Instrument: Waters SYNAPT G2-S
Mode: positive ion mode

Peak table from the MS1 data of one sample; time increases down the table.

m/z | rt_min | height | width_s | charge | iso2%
544.312 | 18.11 | 2.8e2 | 2 | - | -
303.738 | 18.11 | 2.7e2 | 2 | - | -
789.515 | 18.11 | 2.7e2 | 2 | - | -
337.360 | 18.11 | 2.6e2 | 2 | - | -
258.279 | 18.11 | 2.5e2 | 3 | - | -
500.277 | 18.11 | 3.6e2 | 7 | - | -
180.980 | 18.11 | 2.6e2 | 5 | - | -
544.262 | 18.11 | 2.4e2 | 3 | - | -
268.297 | 18.12 | 3.7e2 | 2 | - | -
223.065 | 18.12 | 2.8e2 | 3 | - | -
327.337 | 18.12 | 2.9e2 | 5 | - | -
499.294 | 18.12 | 2.9e2 | 6 | - | -
355.071 | 18.13 | 3.1e2 | 15 | - | -
368.255 | 18.13 | 2.6e2 | 2 | - | -
434.239 | 18.13 | 4.9e2 | 9 | - | -
99.980 | 18.13 | 2.4e2 | 5 | - | -
564.343 | 18.15 | 3.2e2 | 3 | - | -
454.432 | 18.17 | 3.1e2 | 3 | - | -
434.248 | 18.17 | 2.8e2 | 4 | - | -
263.210 | 18.18 | 2.8e2 | 3 | - | -
415.307 | 18.18 | 3.1e2 | 1 | - | -
551.337 | 18.18 | 2.7e2 | 4 | - | -
317.198 | 18.18 | 4.7e2 | 6 | 2 | -
564.331 | 18.18 | 4.1e2 | 3 | - | -
382.290 | 18.19 | 3.8e2 | 9 | - | -
551.393 | 18.19 | 3.5e2 | 2 | - | -
559.386 | 18.19 | 3.2e2 | 9 | 2 | -
466.320 | 18.20 | 4.1e2 | 2 | - | -
506.847 | 18.20 | 2.7e2 | 5 | 2 | -
466.814 | 18.20 | 2.5e2 | 2 | - | -
214.954 | 18.20 | 2.4e2 | 2 | - | -
428.782 | 18.21 | 3.0e2 | 4 | - | -
466.785 | 18.21 | 2.7e2 | 5 | - | -
503.326 | 18.21 | 2.9e2 | 6 | - | -
744.506 | 18.21 | 2.7e2 | 11 | - | -
507.315 | 18.22 | 3.0e2 | 3 | - | -
538.754 | 18.23 | 2.4e2 | 2 | - | -
503.303 | 18.24 | 4.6e2 | 4 | - | -
1055.570 | 18.24 | 4.1e2 | 4 | - | -
407.222 | 18.24 | 4.0e2 | 13 | - | -
382.205 | 18.24 | 3.7e2 | 5 | - | -
616.408 | 18.24 | 3.4e2 | 6 | - | -
486.264 | 18.24 | 4.9e2 | 4 | 1 | -
544.269 | 18.24 | 4.5e2 | 6 | - | -
696.239 | 18.24 | 4.0e2 | 5 | - | -
354.174 | 18.24 | 3.8e2 | 4 | - | -
1021.574 | 18.24 | 3.8e2 | 6 | - | -
410.792 | 18.24 | 3.1e2 | 5 | - | -
254.163 | 18.24 | 3.0e2 | 5 | - | -
502.233 | 18.24 | 2.8e2 | 6 | - | -
208.064 | 18.24 | 2.7e2 | 4 | - | -
617.408 | 18.24 | 2.6e2 | 3 | - | -
372.103 | 18.24 | 2.5e2 | 6 | - | -
352.060 | 18.24 | 2.5e2 | 3 | - | -
355.071 | 18.25 | 4.7e2 | 4 | - | -
296.295 | 18.25 | 4.0e2 | 6 | - | -
787.896 | 18.25 | 3.3e2 | 6 | 2 | -
215.179 | 18.25 | 3.2e2 | 3 | - | -
169.102 | 18.25 | 3.1e2 | 4 | - | -
397.273 | 18.25 | 2.8e2 | 6 | - | -
373.756 | 18.25 | 2.5e2 | 6 | - | -
332.731 | 18.27 | 4.0e2 | 4 | - | -
126.023 | 18.27 | 3.3e2 | 4 | - | -
396.267 | 18.27 | 2.6e2 | 4 | - | -
467.295 | 18.28 | 4.5e2 | 3 | - | -
663.446 | 18.28 | 3.0e2 | 5 | - | -
504.270 | 18.28 | 2.5e2 | 5 | - | -
551.387 | 18.28 | 4.9e2 | 8 | - | -
504.281 | 18.28 | 4.3e2 | 3 | - | -
798.884 | 18.28 | 3.1e2 | 6 | - | -
464.252 | 18.28 | 2.4e2 | 10 | - | -
486.270 | 18.28 | 3.2e2 | 2 | - | -
282.280 | 18.28 | 3.1e2 | 7 | - | -
444.308 | 18.28 | 2.9e2 | 4 | - | -
213.161 | 18.28 | 2.7e2 | 5 | - | -
788.404 | 18.28 | 2.4e2 | 3 | - | -
517.306 | 18.29 | 2.5e2 | 8 | - | -
332.729 | 18.30 | 3.9e2 | 7 | 2 | -
355.265 | 18.30 | 3.8e2 | 1 | - | -
382.305 | 18.30 | 2.8e2 | 4 | - | -
503.318 | 18.31 | 3.2e2 | 11 | - | -
481.323 | 18.31 | 2.8e2 | 3 | 2 | -
588.381 | 18.31 | 4.7e2 | 6 | 1 | -
157.975 | 18.31 | 4.0e2 | 8 | - | -
528.881 | 18.31 | 3.0e2 | 5 | - | -
451.347 | 18.31 | 3.0e2 | 3 | - | -
303.740 | 18.31 | 2.4e2 | 10 | - | -
550.337 | 18.31 | 4.5e2 | 4 | - | -
633.399 | 18.31 | 2.8e2 | 3 | - | -
416.292 | 18.31 | 2.4e2 | 1 | - | -
365.279 | 18.32 | 4.7e2 | 6 | - | -
507.321 | 18.32 | 4.3e2 | 5 | - | -
523.293 | 18.32 | 3.7e2 | 3 | - | -
551.889 | 18.32 | 3.8e2 | 8 | - | -
381.802 | 18.32 | 2.9e2 | 6 | - | -
634.390 | 18.32 | 2.4e2 | 2 | - | -
365.275 | 18.34 | 3.1e2 | 4 | - | -
441.263 | 18.34 | 2.7e2 | 5 | - | -
747.504 | 18.34 | 2.5e2 | 7 | - | -
491.328 | 18.35 | 3.0e2 | 4 | - | -
333.334 | 18.36 | 4.3e2 | 3 | - | -
170.130 | 18.36 | 3.8e2 | 6 | - | -
258.279 | 18.36 | 2.5e2 | 4 | - | -
336.346 | 18.36 | 2.4e2 | 5 | - | -
240.987 | 18.36 | 3.0e2 | 4 | - | -
452.820 | 18.37 | 3.1e2 | 13 | - | -
444.351 | 18.37 | 3.0e2 | 13 | - | -
474.320 | 18.37 | 3.9e2 | 1 | - | -
382.298 | 18.37 | 3.8e2 | 1 | - | -
544.303 | 18.37 | 2.9e2 | 10 | - | -
551.337 | 18.37 | 2.6e2 | 1 | - | -
452.323 | 18.38 | 4.1e2 | 2 | - | -
337.356 | 18.38 | 2.9e2 | 3 | - | -
550.317 | 18.38 | 4.0e2 | 3 | - | -
428.782 | 18.38 | 2.6e2 | 3 | - | -
388.752 | 18.38 | 2.5e2 | 2 | - | -
257.969 | 18.38 | 3.7e2 | 2 | - | -
260.958 | 18.38 | 3.4e2 | 2 | - | -
530.382 | 18.38 | 2.7e2 | 2 | - | -
519.316 | 18.39 | 3.5e2 | 1 | - | -
104.993 | 18.39 | 2.4e2 | 2 | - | -
463.216 | 18.39 | 2.7e2 | 3 | - | -
332.730 | 18.39 | 3.5e2 | 1 | - | -
336.228 | 18.39 | 2.5e2 | 4 | - | -
473.317 | 18.40 | 4.7e2 | 3 | - | -
507.340 | 18.40 | 3.1e2 | 3 | - | -
420.971 | 18.41 | 3.2e2 | 3 | - | -
434.237 | 18.41 | 3.7e2 | 3 | - | -
491.411 | 18.41 | 3.4e2 | 2 | - | -
382.290 | 18.42 | 4.9e2 | 1 | - | -
550.337 | 18.42 | 3.8e2 | 2 | - | -
282.280 | 18.42 | 3.3e2 | 1 | - | -
551.386 | 18.42 | 4.4e2 | 4 | - | -
519.324 | 18.42 | 3.1e2 | 2 | - | -
491.326 | 18.42 | 2.5e2 | 7 | - | -
240.988 | 18.43 | 3.4e2 | 6 | - | -
381.800 | 18.43 | 3.0e2 | 3 | - | -
503.324 | 18.43 | 2.6e2 | 12 | - | -
414.954 | 18.43 | 3.6e2 | 3 | - | -
500.297 | 18.43 | 3.3e2 | 3 | - | -
481.320 | 18.44 | 3.2e2 | 2 | - | -
352.200 | 18.44 | 2.9e2 | 2 | - | -
304.300 | 18.44 | 3.0e2 | 2 | - | -
329.252 | 18.45 | 3.4e2 | 2 | - | -
223.065 | 18.45 | 3.6e2 | 1 | - | -
562.316 | 18.46 | 2.9e2 | 3 | - | -
519.319 | 18.47 | 3.0e2 | 2 | - | -
452.322 | 18.47 | 2.9e2 | 4 | - | -
499.299 | 18.47 | 2.4e2 | 2 | - | -
355.072 | 18.47 | 3.6e2 | 11 | - | -
503.319 | 18.47 | 2.6e2 | 5 | - | -
258.279 | 18.47 | 2.4e2 | 10 | - | -
426.076 | 18.47 | 2.6e2 | 7 | - | -
540.446 | 18.47 | 2.6e2 | 4 | - | -
337.356 | 18.48 | 2.5e2 | 3 | - | -
529.382 | 18.48 | 2.6e2 | 5 | - | -
559.388 | 18.48 | 4.2e2 | 4 | - | -
584.473 | 18.48 | 2.5e2 | 4 | - | -
645.528 | 18.53 | 2.4e2 | 7 | - | -
466.317 | 18.53 | 4.2e2 | 5 | - | -
317.202 | 18.53 | 2.8e2 | 4 | - | -
429.275 | 18.53 | 3.2e2 | 4 | - | -
452.318 | 18.54 | 4.0e2 | 4 | - | -
59.061 | 18.54 | 3.4e2 | 4 | - | -
420.972 | 18.54 | 3.0e2 | 5 | - | -
428.783 | 18.54 | 2.9e2 | 7 | - | -
410.793 | 18.54 | 2.4e2 | 6 | - | -
454.441 | 18.54 | 3.0e2 | 6 | - | -
450.825 | 18.54 | 3.1e2 | 3 | - | -
303.739 | 18.54 | 2.8e2 | 10 | - | -
336.347 | 18.55 | 4.4e2 | 5 | - | -
550.328 | 18.55 | 2.8e2 | 2 | - | -
451.349 | 18.55 | 2.8e2 | 5 | - | -
415.364 | 18.55 | 2.5e2 | 2 | - | -
544.309 | 18.56 | 3.4e2 | 1 | - | -
452.324 | 18.56 | 2.8e2 | 3 | - | -
551.389 | 18.56 | 3.5e2 | 3 | - | -
262.982 | 18.56 | 2.6e2 | 6 | - | -
466.818 | 18.56 | 4.5e2 | 1 | - | -
157.170 | 18.57 | 4.2e2 | 5 | - | -
157.975 | 18.57 | 3.4e2 | 1 | - | -
263.214 | 18.57 | 2.7e2 | 3 | - | -
551.319 | 18.57 | 3.1e2 | 2 | - | -
337.359 | 18.57 | 3.5e2 | 2 | - | -
327.337 | 18.58 | 2.5e2 | 1 | - | -
282.279 | 18.59 | 4.2e2 | 2 | - | -
463.244 | 18.59 | 3.7e2 | 1 | - | -
474.327 | 18.59 | 3.8e2 | 2 | - | -
270.317 | 18.59 | 2.4e2 | 5 | - | -
507.323 | 18.60 | 3.3e2 | 1 | - | -
310.330 | 18.60 | 3.7e2 | 3 | - | -
355.070 | 18.60 | 3.9e2 | 5 | - | -
310.333 | 18.60 | 2.4e2 | 2 | - | -
551.887 | 18.60 | 2.4e2 | 2 | - | -
355.366 | 18.61 | 2.5e2 | 1 | - | -
559.390 | 18.61 | 2.4e2 | 1 | - | -
550.339 | 18.62 | 3.5e2 | 2 | - | -
564.350 | 18.62 | 3.4e2 | 1 | - | -
404.307 | 18.62 | 2.5e2 | 5 | - | -
362.308 | 18.62 | 2.4e2 | 1 | - | -
433.253 | 18.62 | 4.2e2 | 1 | - | -
645.534 | 18.62 | 3.7e2 | 3 | - | -
336.346 | 18.62 | 3.1e2 | 7 | - | -
499.295 | 18.62 | 2.5e2 | 3 | - | -
550.331 | 18.63 | 3.6e2 | 4 | - | -
129.102 | 18.63 | 2.8e2 | 5 | - | -
355.073 | 18.64 | 3.4e2 | 1 | - | -
473.830 | 18.64 | 4.1e2 | 2 | - | -
458.817 | 18.64 | 3.2e2 | 1 | - | -
414.952 | 18.64 | 2.4e2 | 8 | - | -
157.171 | 18.65 | 3.2e2 | 4 | - | -
528.881 | 18.65 | 3.2e2 | 2 | - | -
281.049 | 18.65 | 3.1e2 | 1 | - | -
530.380 | 18.65 | 2.9e2 | 5 | - | -
435.237 | 18.65 | 2.5e2 | 1 | - | -
433.258 | 18.65 | 4.5e2 | 1 | - | -
489.281 | 18.65 | 2.9e2 | 2 | - | -
503.321 | 18.66 | 2.5e2 | 2 | - | -
414.957 | 18.66 | 2.6e2 | 3 | - | -
371.102 | 18.66 | 4.6e2 | 11 | - | -
374.760 | 18.66 | 2.7e2 | 1 | - | -
282.280 | 18.67 | 4.0e2 | 6 | - | -
161.060 | 18.67 | 3.2e2 | 3 | - | -
467.121 | 18.67 | 4.5e2 | 6 | 1 | -
374.261 | 18.67 | 3.1e2 | 4 | - | -
481.323 | 18.67 | 2.8e2 | 8 | - | -
434.251 | 18.67 | 2.6e2 | 7 | - | -
382.296 | 18.67 | 2.8e2 | 3 | - | -
645.537 | 18.69 | 3.1e2 | 2 | - | -
407.224 | 18.70 | 4.5e2 | 2 | - | -
633.390 | 18.70 | 4.6e2 | 2 | - | -
336.346 | 18.70 | 3.3e2 | 11 | - | -
519.322 | 18.70 | 3.2e2 | 1 | - | -
369.290 | 18.70 | 2.9e2 | 2 | - | -
124.025 | 18.70 | 2.9e2 | 1 | - | -
240.988 | 18.71 | 2.4e2 | 5 | - | -
451.317 | 18.71 | 4.0e2 | 5 | - | -
526.429 | 18.71 | 3.3e2 | 1 | - | -
381.800 | 18.72 | 4.7e2 | 2 | 2 | -
433.252 | 18.72 | 3.8e2 | 3 | - | -
550.320 | 18.72 | 3.8e2 | 4 | - | -
404.309 | 18.72 | 3.0e2 | 6 | - | -
428.784 | 18.72 | 2.6e2 | 2 | - | -
559.385 | 18.72 | 2.6e2 | 4 | - | -
345.285 | 18.75 | 2.4e2 | 4 | - | -
507.346 | 18.75 | 2.6e2 | 1 | - | -
451.349 | 18.75 | 3.2e2 | 5 | - | -
371.097 | 18.76 | 3.2e2 | 4 | - | -
645.538 | 18.76 | 3.1e2 | 1 | - | -
368.259 | 18.76 | 4.3e2 | 2 | - | -
327.338 | 18.76 | 2.7e2 | 9 | - | -
337.354 | 18.76 | 2.4e2 | 1 | - | -
382.295 | 18.78 | 4.5e2 | 1 | - | -
111.092 | 18.79 | 4.3e2 | 11 | - | -
240.233 | 18.79 | 2.6e2 | 3 | - | -
552.401 | 18.79 | 3.4e2 | 2 | - | -
551.886 | 18.80 | 3.8e2 | 2 | - | -
157.975 | 18.80 | 3.3e2 | 1 | - | -
488.353 | 18.80 | 3.2e2 | 4 | - | -
381.803 | 18.80 | 4.1e2 | 3 | - | -
564.334 | 18.80 | 3.3e2 | 2 | - | -
453.425 | 18.80 | 3.2e2 | 4 | - | -
466.818 | 18.80 | 2.5e2 | 3 | - | -
444.351 | 18.80 | 4.0e2 | 2 | - | -
503.323 | 18.80 | 3.8e2 | 4 | - | -
374.260 | 18.80 | 3.6e2 | 1 | 2 | -
415.365 | 18.81 | 2.9e2 | 8 | - | -
451.319 | 18.81 | 4.9e2 | 2 | - | -
310.328 | 18.81 | 3.5e2 | 4 | - | -
396.262 | 18.81 | 3.3e2 | 3 | - | -
263.211 | 18.81 | 2.6e2 | 1 | - | -
420.974 | 18.81 | 2.5e2 | 3 | - | -
414.951 | 18.81 | 2.4e2 | 2 | - | -
372.102 | 18.82 | 3.1e2 | 3 | - | -
564.355 | 18.82 | 2.8e2 | 1 | - | -
270.316 | 18.82 | 3.1e2 | 2 | - | -
444.346 | 18.82 | 2.7e2 | 3 | - | -
507.330 | 18.82 | 2.5e2 | 2 | - | -
374.941 | 18.82 | 2.9e2 | 4 | - | -
337.358 | 18.83 | 4.4e2 | 5 | - | -
425.072 | 18.83 | 3.3e2 | 1 | - | -
463.247 | 18.83 | 4.5e2 | 6 | - | -
161.061 | 18.83 | 3.4e2 | 1 | - | -
426.078 | 18.83 | 3.9e2 | 1 | - | -
388.255 | 18.83 | 3.0e2 | 5 | - | -
466.324 | 18.84 | 2.5e2 | 2 | - | -
452.319 | 18.85 | 3.8e2 | 6 | 2 | -
433.256 | 18.85 | 3.4e2 | 3 | - | -
550.316 | 18.85 | 3.0e2 | 3 | - | -
255.244 | 18.85 | 2.5e2 | 3 | - | -
262.982 | 18.86 | 3.1e2 | 4 | - | -
455.443 | 18.86 | 2.5e2 | 3 | - | -
562.316 | 18.87 | 3.2e2 | 5 | - | -
453.422 | 18.87 | 3.1e2 | 3 | - | -
551.888 | 18.87 | 3.0e2 | 5 | - | -
420.971 | 18.87 | 2.6e2 | 4 | - | -
468.121 | 18.87 | 2.6e2 | 4 | - | -
466.317 | 18.88 | 4.1e2 | 5 | - | -
544.305 | 18.88 | 2.4e2 | 5 | 1 | -
633.385 | 18.88 | 2.5e2 | 6 | - | -
382.291 | 18.89 | 3.5e2 | 2 | - | -
332.227 | 18.89 | 3.3e2 | 2 | - | -
530.380 | 18.89 | 3.2e2 | 1 | - | -
452.314 | 18.89 | 2.6e2 | 1 | - | -
507.324 | 18.89 | 2.6e2 | 3 | - | -
404.310 | 18.89 | 3.0e2 | 1 | - | -
550.325 | 18.90 | 3.7e2 | 1 | - | -
415.362 | 18.90 | 4.0e2 | 3 | - | -
413.266 | 18.91 | 2.6e2 | 1 | - | -
207.033 | 18.91 | 2.4e2 | 3 | - | -
333.337 | 18.91 | 4.7e2 | 2 | - | -
223.064 | 18.91 | 2.7e2 | 2 | - | -
434.247 | 18.91 | 4.8e2 | 5 | - | -
317.700 | 18.91 | 2.5e2 | 2 | - | -
427.076 | 18.91 | 2.4e2 | 4 | - | -
434.240 | 18.92 | 4.7e2 | 8 | - | -
453.423 | 18.92 | 4.1e2 | 2 | - | -
443.300 | 18.92 | 2.7e2 | 10 | - | -
129.103 | 18.92 | 2.6e2 | 5 | - | -
351.058 | 18.93 | 3.7e2 | 1 | - | -
637.448 | 18.93 | 2.6e2 | 2 | - | -
407.222 | 18.93 | 3.0e2 | 2 | - | -
369.287 | 18.94 | 2.9e2 | 3 | - | -
429.281 | 18.94 | 2.9e2 | 3 | - | -
415.358 | 18.94 | 2.4e2 | 2 | - | -
559.385 | 18.94 | 2.7e2 | 4 | - | -
396.266 | 18.94 | 2.5e2 | 2 | - | -
381.804 | 18.94 | 2.4e2 | 2 | - | -
338.970 | 18.95 | 4.8e2 | 4 | - | -
550.316 | 18.95 | 4.2e2 | 2 | - | -
474.325 | 18.95 | 3.8e2 | 11 | - | -
336.346 | 18.95 | 2.8e2 | 4 | - | -
466.817 | 18.95 | 3.3e2 | 4 | - | -
466.320 | 18.95 | 3.1e2 | 5 | - | -
296.191 | 18.95 | 2.9e2 | 3 | - | -
570.458 | 18.96 | 2.7e2 | 3 | - | -
488.357 | 18.96 | 2.5e2 | 3 | - | -
262.985 | 18.96 | 2.8e2 | 4 | - | -
491.326 | 18.96 | 2.4e2 | 4 | - | -
467.123 | 18.99 | 4.9e2 | 10 | 1 | -
564.329 | 18.99 | 3.3e2 | 5 | - | -
452.322 | 18.99 | 3.2e2 | 3 | - | -
374.254 | 18.99 | 4.9e2 | 5 | - | -
551.383 | 18.99 | 3.9e2 | 6 | - | -
157.975 | 18.99 | 3.0e2 | 3 | - | -
317.199 | 19.00 | 3.4e2 | 6 | - | -
452.823 | 19.00 | 3.1e2 | 2 | - | -
562.316 | 19.00 | 2.8e2 | 1 | - | -
329.251 | 19.00 | 3.5e2 | 1 | - | -
355.368 | 19.00 | 2.4e2 | 9 | - | -
374.258 | 19.01 | 4.6e2 | 3 | - | -
338.364 | 19.01 | 2.8e2 | 1 | - | -
530.384 | 19.01 | 2.4e2 | 4 | - | -
333.337 | 19.01 | 3.8e2 | 2 | - | -
450.824 | 19.03 | 4.2e2 | 2 | - | -
564.357 | 19.03 | 2.6e2 | 8 | - | -
503.327 | 19.03 | 2.4e2 | 3 | - | -
240.233 | 19.03 | 2.4e2 | 4 | - | -
415.362 | 19.03 | 4.0e2 | 7 | - | -
351.192 | 19.03 | 3.4e2 | 3 | - | -
528.885 | 19.03 | 2.7e2 | 3 | - | -
499.291 | 19.03 | 2.6e2 | 3 | - | -
452.320 | 19.04 | 3.6e2 | 6 | - | -
310.331 | 19.04 | 2.6e2 | 1 | - | -
407.222 | 19.05 | 3.8e2 | 6 | - | -
564.335 | 19.05 | 3.6e2 | 1 | - | -
245.067 | 19.05 | 3.2e2 | 1 | - | -
373.254 | 19.05 | 3.2e2 | 1 | - | -
496.422 | 19.05 | 2.8e2 | 2 | - | -
550.333 | 19.05 | 2.6e2 | 3 | - | -
374.938 | 19.06 | 3.2e2 | 4 | - | -
396.263 | 19.06 | 3.1e2 | 1 | - | -
374.757 | 19.07 | 3.5e2 | 2 | - | -
262.981 | 19.07 | 2.6e2 | 12 | - | -
463.308 | 19.07 | 2.4e2 | 7 | - | -
503.321 | 19.07 | 3.1e2 | 6 | - | -
333.329 | 19.08 | 4.7e2 | 2 | - | -
488.352 | 19.08 | 3.5e2 | 4 | - | -
466.818 | 19.08 | 3.2e2 | 1 | - | -
444.303 | 19.08 | 2.8e2 | 2 | - | -
230.249 | 19.08 | 2.7e2 | 2 | - | -
327.338 | 19.08 | 2.6e2 | 16 | - | -
550.317 | 19.08 | 4.5e2 | 3 | - | -
434.233 | 19.09 | 3.5e2 | 3 | 1 | -
551.887 | 19.09 | 3.3e2 | 2 | - | -
332.227 | 19.09 | 3.2e2 | 5 | - | -
507.326 | 19.09 | 2.6e2 | 2 | - | -
530.383 | 19.10 | 3.2e2 | 8 | - | -
351.056 | 19.10 | 4.3e2 | 4 | - | -
374.256 | 19.10 | 4.1e2 | 6 | 2 | -
564.328 | 19.10 | 3.5e2 | 1 | - | -
111.092 | 19.10 | 4.6e2 | 5 | - | -
333.337 | 19.10 | 4.6e2 | 3 | - | -
444.350 | 19.10 | 3.1e2 | 3 | - | -
434.247 | 19.10 | 2.5e2 | 3 | - | -
454.432 | 19.11 | 3.8e2 | 3 | - | -
633.392 | 19.11 | 3.3e2 | 1 | - | -
282.280 | 19.11 | 2.8e2 | 4 | - | -
139.124 | 19.11 | 2.8e2 | 3 | - | -
381.807 | 19.11 | 2.5e2 | 1 | - | -
